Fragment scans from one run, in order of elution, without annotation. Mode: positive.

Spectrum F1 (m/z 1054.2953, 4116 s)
mass:475.0042 rel:6
mass:429.0871 rel:11
mass:418.9937 rel:10
mass:415.0357 rel:31
mass:400.9840 rel:13
mass:359.0278 rel:65
mass:355.0694 rel:100
mass:344.9759 rel:17
mass:341.0172 rel:29
mass:299.0609 rel:84
mass:295.1014 rel:5
mass:285.0090 rel:39
mass:281.0505 rel:50
mass:239.0945 rel:41
mass:225.0424 rel:54
mass:221.0839 rel:68
mass:167.0551 rel:22
mass:149.0445 rel:63

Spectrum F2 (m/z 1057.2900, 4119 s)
mass:418.9912 rel:7
mass:383.3257 rel:14
mass:362.0287 rel:6
mass:361.0263 rel:23
mass:360.0284 rel:21
mass:359.0283 rel:42
mass:357.0639 rel:13
mass:356.0703 rel:19
mass:355.0690 rel:21
mass:346.9702 rel:11
mass:345.9729 rel:14
mass:344.9729 rel:11
mass:342.0175 rel:8
mass:341.0183 rel:16
mass:308.1054 rel:7
mass:301.0602 rel:9
mass:300.0613 rel:27
mass:299.0608 rel:61
mass:287.0049 rel:15
mass:286.0084 rel:25
mass:285.0088 rel:49
mass:283.0493 rel:8
mass:282.0523 rel:18
mass:281.0506 rel:30
mass:240.0952 rel:13
mass:239.0953 rel:26
mass:227.0380 rel:11
mass:226.0417 rel:18
mass:225.0423 rel:72
mass:222.0845 rel:16
mass:221.0839 rel:49
mass:184.0731 rel:34
mass:167.0548 rel:28
mass:151.0412 rel:9
mass:150.0433 rel:13
mass:149.0446 rel:100

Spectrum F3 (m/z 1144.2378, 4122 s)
mass:1128.9000 rel:11
mass:1127.1073 rel:35
mass:1126.1754 rel:93
mass:1125.5007 rel:27
mass:1108.7090 rel:20
mass:1098.1023 rel:9
mass:1057.1150 rel:15
mass:1041.6161 rel:12
mass:1021.1271 rel:10
mass:1002.9625 rel:14
mass:950.7007 rel:12
mass:943.8950 rel:9
mass:892.7316 rel:100
mass:891.6200 rel:73
mass:866.1903 rel:9
mass:820.9265 rel:17
mass:811.7001 rel:12
mass:809.9213 rel:16
mass:805.6040 rel:11
mass:784.1742 rel:9
mass:764.5673 rel:11
mass:750.7885 rel:14
mass:605.7493 rel:11
mass:603.6866 rel:14
mass:592.7709 rel:22
mass:585.5408 rel:16
mass:578.6917 rel:80
mass:568.5472 rel:10
mass:566.7469 rel:39
mass:557.5216 rel:20
mass:556.2928 rel:11
mass:541.4464 rel:22
mass:539.2754 rel:20
mass:532.4242 rel:65
mass:516.5822 rel:10
mass:505.1727 rel:11

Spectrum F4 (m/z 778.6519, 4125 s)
mass:761.7369 rel:25
mass:760.8860 rel:31
mass:743.6549 rel:100
mass:575.5522 rel:5
mass:563.5737 rel:9
mass:561.5464 rel:6
mass:549.5405 rel:5
mass:547.5352 rel:4
mass:540.5956 rel:5
mass:535.5190 rel:19
mass:533.5404 rel:8
mass:522.5988 rel:18
mass:521.5453 rel:19
mass:519.5118 rel:5
mass:507.4836 rel:35
mass:493.5040 rel:11
mass:481.4801 rel:9
mass:479.4630 rel:13

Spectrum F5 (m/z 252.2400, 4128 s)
mass:195.1657 rel:9
mass:180.1651 rel:100
mass:155.1883 rel:6
mass:153.1330 rel:27
mass:140.0851 rel:16
mass:138.0908 rel:32

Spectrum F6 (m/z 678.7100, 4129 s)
mass:661.7029 rel:21
mass:660.7531 rel:100
mass:643.7385 rel:5
mass:323.2928 rel:6

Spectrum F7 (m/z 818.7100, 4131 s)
mass:801.8196 rel:56
mass:801.0524 rel:12
mass:783.8756 rel:13
mass:633.6415 rel:20
mass:603.6478 rel:6
mass:577.5835 rel:44
mass:576.5714 rel:29
mass:575.5626 rel:25
mass:574.5748 rel:12
mass:573.5519 rel:8
mass:550.5294 rel:5
mass:549.5490 rel:100
mass:548.5408 rel:80
mass:547.5568 rel:60
mass:546.5347 rel:32
mass:545.5571 rel:13
mass:523.5648 rel:12
mass:522.5168 rel:10
mass:521.5475 rel:12
mass:520.5145 rel:7
mass:519.5028 rel:14
mass:518.4897 rel:8
mass:495.5001 rel:6
mass:494.4773 rel:7

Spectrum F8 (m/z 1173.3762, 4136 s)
mass:1164.8252 rel:19
mass:1156.2511 rel:44
mass:1155.1896 rel:61
mass:1137.7528 rel:10
mass:1131.0320 rel:17
mass:1130.0542 rel:11
mass:1100.4768 rel:15
mass:1090.3401 rel:10
mass:1088.3582 rel:20
mass:1085.2126 rel:11
mass:958.9863 rel:12
mass:921.7427 rel:47
mass:920.7346 rel:100
mass:919.7250 rel:45
mass:891.7292 rel:21
mass:856.7820 rel:12
mass:805.7733 rel:10
mass:668.4015 rel:12
mass:620.9088 rel:23
mass:616.6360 rel:47
mass:613.5170 rel:16
mass:607.7476 rel:19
mass:596.4642 rel:13
mass:586.6317 rel:24
mass:585.5026 rel:16
mass:584.5359 rel:12
mass:581.5962 rel:12
mass:574.4855 rel:10
mass:570.5677 rel:28
mass:546.4316 rel:23
mass:544.4058 rel:17
mass:503.1915 rel:18
mass:437.0914 rel:10
mass:369.4046 rel:12
mass:355.2059 rel:16
mass:281.0549 rel:11

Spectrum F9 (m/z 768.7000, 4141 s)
mass:751.7736 rel:41
mass:750.8435 rel:11
mass:709.6451 rel:5
mass:627.6387 rel:14
mass:579.6241 rel:47
mass:578.6372 rel:27
mass:577.7031 rel:5
mass:551.5625 rel:78
mass:550.5927 rel:60
mass:549.5822 rel:15
mass:525.5917 rel:21
mass:524.5518 rel:22
mass:523.5543 rel:100
mass:522.5718 rel:78
mass:521.5608 rel:23
mass:498.1065 rel:5
mass:497.4976 rel:76
mass:496.5177 rel:76
mass:495.5429 rel:76
mass:494.5508 rel:51
mass:493.5265 rel:15
mass:469.5139 rel:55
mass:468.5259 rel:62
mass:467.5061 rel:27

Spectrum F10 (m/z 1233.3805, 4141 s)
mass:1218.0348 rel:74
mass:1217.1504 rel:48
mass:1216.3005 rel:100
mass:1205.9391 rel:34
mass:1202.5249 rel:56
mass:1201.5648 rel:64
mass:1127.6212 rel:79
mass:1120.2517 rel:33
mass:1071.9799 rel:45
mass:1053.5277 rel:45
mass:979.4343 rel:63
mass:905.5663 rel:39
mass:827.9415 rel:29
mass:683.4250 rel:30
mass:681.7554 rel:47
mass:671.6683 rel:40
mass:658.7828 rel:41
mass:657.7139 rel:43
mass:651.6429 rel:32
mass:623.6371 rel:36
mass:608.3533 rel:30
mass:603.6776 rel:29
mass:599.3503 rel:37
mass:575.7804 rel:34
mass:505.2406 rel:39
mass:459.3013 rel:58
mass:447.3388 rel:30
mass:445.2305 rel:29
mass:431.2291 rel:37
mass:429.2891 rel:38
mass:385.1094 rel:36
mass:355.1699 rel:66
mass:340.9659 rel:30
mass:312.2928 rel:36
mass:311.2657 rel:90
mass:281.1354 rel:69

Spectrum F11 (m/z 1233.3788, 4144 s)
mass:1217.7722 rel:19
mass:1216.1903 rel:100
mass:1215.3605 rel:93
mass:1200.5178 rel:40
mass:1126.4336 rel:23
mass:1125.5005 rel:22
mass:1113.5947 rel:21
mass:1064.5616 rel:31
mass:1052.5758 rel:21
mass:989.3007 rel:34
mass:981.3556 rel:47
mass:979.7554 rel:39
mass:978.4183 rel:25
mass:967.0914 rel:17
mass:871.7660 rel:23
mass:836.7134 rel:21
mass:830.4065 rel:17
mass:755.0707 rel:22
mass:681.9517 rel:23
mass:672.4733 rel:61
mass:648.5609 rel:30
mass:630.5691 rel:42
mass:627.6132 rel:38
mass:607.2202 rel:39
mass:587.7683 rel:28
mass:553.5927 rel:35
mass:534.1921 rel:24
mass:445.1238 rel:25
mass:430.1552 rel:19
mass:429.2230 rel:21
mass:385.1681 rel:30
mass:371.2009 rel:25
mass:356.1432 rel:28
mass:355.2259 rel:18
mass:311.0942 rel:22
mass:281.1254 rel:37

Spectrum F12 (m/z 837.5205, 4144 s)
mass:820.6943 rel:13
mass:819.8937 rel:16
mass:819.1437 rel:6
mass:781.7633 rel:9
mass:780.8899 rel:6
mass:778.7067 rel:16
mass:777.7803 rel:4
mass:463.5147 rel:100
mass:445.5156 rel:47
mass:340.0711 rel:13

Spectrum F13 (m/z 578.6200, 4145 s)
mass:561.7161 rel:50
mass:560.7180 rel:100
mass:559.7469 rel:7
mass:328.3506 rel:7
mass:324.3997 rel:17
mass:323.3896 rel:6
mass:312.3698 rel:8
mass:300.3391 rel:6
mass:295.3475 rel:9
mass:294.3343 rel:12
mass:267.2715 rel:8
mass:265.2709 rel:8

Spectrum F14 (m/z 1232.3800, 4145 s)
mass:1223.6180 rel:18
mass:1214.3021 rel:49
mass:1204.2454 rel:13
mass:1182.0087 rel:13
mass:1180.9985 rel:16
mass:1117.1118 rel:18
mass:1092.2534 rel:16
mass:1075.0872 rel:16
mass:1051.4893 rel:32
mass:1050.1750 rel:23
mass:980.9124 rel:35
mass:979.7705 rel:38
mass:967.8168 rel:14
mass:903.6266 rel:17
mass:829.1904 rel:75
mass:824.6294 rel:21
mass:756.4883 rel:15
mass:682.1036 rel:17
mass:680.8197 rel:84
mass:674.0747 rel:19
mass:671.5367 rel:100
mass:658.4926 rel:16
mass:652.8401 rel:18
mass:651.8979 rel:14
mass:646.5831 rel:27
mass:644.4159 rel:13
mass:643.6980 rel:15
mass:630.5547 rel:17
mass:629.6353 rel:36
mass:628.4047 rel:35
mass:577.3604 rel:14
mass:371.1882 rel:13
mass:359.2890 rel:16
mass:355.1923 rel:20
mass:311.2486 rel:34
mass:281.0931 rel:34

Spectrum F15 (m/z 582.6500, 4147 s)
mass:564.8005 rel:5
mass:563.9012 rel:100

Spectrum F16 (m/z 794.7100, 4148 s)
mass:777.7802 rel:48
mass:776.9791 rel:7
mass:738.6979 rel:12
mass:605.5881 rel:20
mass:604.6249 rel:11
mass:577.5850 rel:41
mass:576.6069 rel:27
mass:575.5635 rel:6
mass:551.5432 rel:32
mass:550.5594 rel:29
mass:549.5355 rel:50
mass:548.5587 rel:35
mass:547.5497 rel:9
mass:523.5197 rel:100
mass:522.5356 rel:91
mass:521.5472 rel:42
mass:520.5371 rel:11
mass:497.5158 rel:12
mass:496.4969 rel:15
mass:495.5021 rel:63
mass:494.5043 rel:56
mass:493.5296 rel:20

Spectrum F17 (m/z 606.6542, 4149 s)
mass:588.7545 rel:15
mass:356.4177 rel:8
mass:341.1147 rel:5
mass:340.3741 rel:100
mass:326.3958 rel:5
mass:312.3630 rel:8
mass:300.3374 rel:7
mass:285.0313 rel:4
mass:284.3123 rel:74

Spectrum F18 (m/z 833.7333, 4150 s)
mass:816.8201 rel:54
mass:815.8676 rel:100
mass:814.8323 rel:10
mass:805.9744 rel:8
mass:798.9628 rel:12
mass:797.7313 rel:13
mass:777.7292 rel:17
mass:775.7633 rel:12
mass:774.6824 rel:12
mass:773.8673 rel:17
mass:748.6908 rel:7
mass:747.6302 rel:43
mass:746.7084 rel:10
mass:733.9222 rel:8
mass:707.7045 rel:37
mass:706.7247 rel:10
mass:649.9152 rel:7
mass:648.7126 rel:16
mass:621.5149 rel:10
mass:609.6633 rel:10
mass:604.5784 rel:8
mass:595.7204 rel:7
mass:582.4563 rel:9
mass:581.4832 rel:19
mass:577.6245 rel:18
mass:567.6841 rel:8
mass:563.6741 rel:10
mass:562.5917 rel:20
mass:559.6562 rel:7
mass:551.6086 rel:10
mass:550.6041 rel:10
mass:535.6824 rel:8
mass:534.5248 rel:8
mass:355.1835 rel:13
mass:281.1440 rel:10
mass:184.0277 rel:21

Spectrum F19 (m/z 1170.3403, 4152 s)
mass:1154.0911 rel:69
mass:1153.3645 rel:43
mass:1141.9558 rel:11
mass:1114.2726 rel:11
mass:1107.0470 rel:12
mass:1095.1829 rel:15
mass:1039.0712 rel:34
mass:1001.0706 rel:26
mass:997.0402 rel:37
mass:985.5243 rel:23
mass:955.9045 rel:13
mass:930.9971 rel:16
mass:919.7987 rel:100
mass:915.8661 rel:14
mass:910.8462 rel:11
mass:889.6827 rel:17
mass:832.5710 rel:10
mass:826.4866 rel:19
mass:808.8206 rel:25
mass:705.6060 rel:11
mass:667.3798 rel:36
mass:612.6072 rel:18
mass:610.5784 rel:12
mass:604.6272 rel:12
mass:597.4483 rel:17
mass:596.6849 rel:12
mass:590.7975 rel:13
mass:582.5688 rel:25
mass:574.1949 rel:15
mass:566.5394 rel:14
mass:563.3939 rel:14
mass:552.7837 rel:11
mass:548.6939 rel:13
mass:546.2686 rel:16
mass:521.5229 rel:15
mass:469.3505 rel:21

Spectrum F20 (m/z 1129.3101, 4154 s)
mass:1112.3196 rel:31
mass:1111.0442 rel:11
mass:1096.2427 rel:12
mass:1095.3820 rel:11
mass:889.7172 rel:5
mass:578.2050 rel:7
mass:546.4590 rel:10
mass:518.2529 rel:5
mass:504.2089 rel:22
mass:503.1541 rel:20
mass:430.0923 rel:70
mass:429.2016 rel:92
mass:369.1814 rel:6
mass:356.1320 rel:58
mass:355.0220 rel:100
mass:342.0237 rel:19
mass:340.9878 rel:36
mass:324.8835 rel:7
mass:282.0581 rel:8
mass:281.1359 rel:36
mass:268.0885 rel:7
mass:266.9870 rel:12
mass:265.0429 rel:7

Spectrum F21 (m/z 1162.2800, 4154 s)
mass:582.6450 rel:50
mass:581.6412 rel:100
mass:580.6382 rel:47

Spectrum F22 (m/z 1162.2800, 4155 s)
mass:582.6766 rel:47
mass:581.7347 rel:100
mass:580.7817 rel:46

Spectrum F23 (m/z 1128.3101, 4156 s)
mass:1112.3760 rel:4
mass:1111.4230 rel:13
mass:1110.2052 rel:6
mass:1095.2009 rel:7
mass:577.1541 rel:6
mass:503.1190 rel:25
mass:429.0956 rel:100
mass:415.1419 rel:5
mass:355.0692 rel:66
mass:341.0807 rel:24
mass:281.0131 rel:28
mass:266.9741 rel:9
mass:265.0174 rel:5

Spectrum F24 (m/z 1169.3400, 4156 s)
mass:1152.9800 rel:14
mass:1152.2177 rel:37
mass:1151.3147 rel:100
mass:1139.6626 rel:13
mass:1134.1298 rel:25
mass:1133.0989 rel:13
mass:1110.3759 rel:8
mass:1109.7407 rel:13
mass:1100.4680 rel:15
mass:1084.7913 rel:13
mass:1048.9570 rel:8
mass:1024.0164 rel:8
mass:993.1038 rel:22
mass:892.5732 rel:20
mass:886.9474 rel:9
mass:864.6074 rel:17
mass:817.5190 rel:17
mass:808.4312 rel:7
mass:806.9735 rel:9
mass:804.7532 rel:8
mass:772.8693 rel:16
mass:746.5854 rel:13
mass:737.7323 rel:10
mass:697.5293 rel:17
mass:658.6824 rel:9
mass:655.7603 rel:9
mass:610.3243 rel:12
mass:608.7592 rel:12
mass:606.5962 rel:10
mass:582.4738 rel:19
mass:569.4769 rel:10
mass:568.6682 rel:13
mass:566.5082 rel:19
mass:540.5344 rel:30
mass:530.5607 rel:10
mass:501.8280 rel:9

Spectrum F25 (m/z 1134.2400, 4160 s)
mass:582.6454 rel:49
mass:581.6413 rel:100
mass:580.6385 rel:47
mass:554.6135 rel:45
mass:553.6102 rel:96
mass:552.6068 rel:51
mass:296.3303 rel:6

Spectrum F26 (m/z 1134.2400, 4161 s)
mass:582.6808 rel:53
mass:581.7167 rel:100
mass:580.7780 rel:48
mass:554.6565 rel:43
mass:553.6945 rel:92
mass:552.7267 rel:49

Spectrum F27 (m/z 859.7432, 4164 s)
mass:842.8666 rel:38
mass:841.9846 rel:100
mass:841.0769 rel:23
mass:829.8760 rel:14
mass:824.8643 rel:13
mass:823.8418 rel:10
mass:817.7186 rel:6
mass:803.8474 rel:17
mass:802.0104 rel:8
mass:800.9619 rel:9
mass:799.8260 rel:26
mass:797.9794 rel:7
mass:774.7018 rel:11
mass:773.6865 rel:14
mass:772.1213 rel:7
mass:713.8770 rel:6
mass:711.7319 rel:6
mass:674.8022 rel:54
mass:648.5216 rel:7
mass:631.7501 rel:7
mass:617.6958 rel:6
mass:607.3922 rel:17
mass:605.7525 rel:10
mass:604.6031 rel:14
mass:589.6411 rel:6
mass:588.5499 rel:11
mass:587.7205 rel:7
mass:577.6876 rel:10
mass:575.7506 rel:7
mass:563.6256 rel:8
mass:562.5896 rel:11
mass:549.6596 rel:9
mass:547.7909 rel:6
mass:523.6432 rel:6
mass:521.5702 rel:5
mass:184.1378 rel:7

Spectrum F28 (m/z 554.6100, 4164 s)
mass:554.6142 rel:100
mass:536.6046 rel:5
mass:535.6011 rel:13
mass:301.3297 rel:3
mass:300.3259 rel:2
mass:298.3378 rel:4
mass:297.3345 rel:27
mass:296.3312 rel:19

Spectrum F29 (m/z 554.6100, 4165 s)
mass:536.7840 rel:6
mass:535.7941 rel:100

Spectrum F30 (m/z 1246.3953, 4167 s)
mass:1230.3396 rel:73
mass:1229.3342 rel:77
mass:1218.1204 rel:31
mass:1205.1350 rel:18
mass:1201.3270 rel:24
mass:1189.9298 rel:28
mass:1187.2739 rel:38
mass:1183.3406 rel:15
mass:1086.9862 rel:21
mass:1086.0238 rel:19
mass:698.6355 rel:15
mass:690.5131 rel:18
mass:687.6556 rel:21
mass:686.6640 rel:32
mass:685.6523 rel:61
mass:671.5453 rel:33
mass:666.7977 rel:100
mass:665.8684 rel:52
mass:663.5599 rel:19
mass:661.6167 rel:24
mass:660.5880 rel:18
mass:659.4822 rel:15
mass:644.5426 rel:26
mass:642.0651 rel:21
mass:639.7859 rel:17
mass:637.5020 rel:29
mass:617.5615 rel:25
mass:590.5021 rel:20
mass:588.6118 rel:59
mass:587.6486 rel:49
mass:583.8546 rel:21
mass:582.7127 rel:15
mass:371.3756 rel:24
mass:369.1561 rel:25
mass:355.0866 rel:18
mass:282.0763 rel:22

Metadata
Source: Homo sapiens
Acquired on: LTQ Orbitrap Velos
Preparation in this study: MPLEx chloroform/methanol extraction; lipid (organic) phase analysed by LC-MS/MS on LTQ Orbitrap Velos, positive mode, HSS T3 column.
Extract: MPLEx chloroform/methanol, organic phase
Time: 0 h
Method: lipidomics, positive mode, LTQ Orbitrap Velos, HSS T3 column
Treatment: icMERS-CoV infection
Material: primary human airway epithelial cells
Data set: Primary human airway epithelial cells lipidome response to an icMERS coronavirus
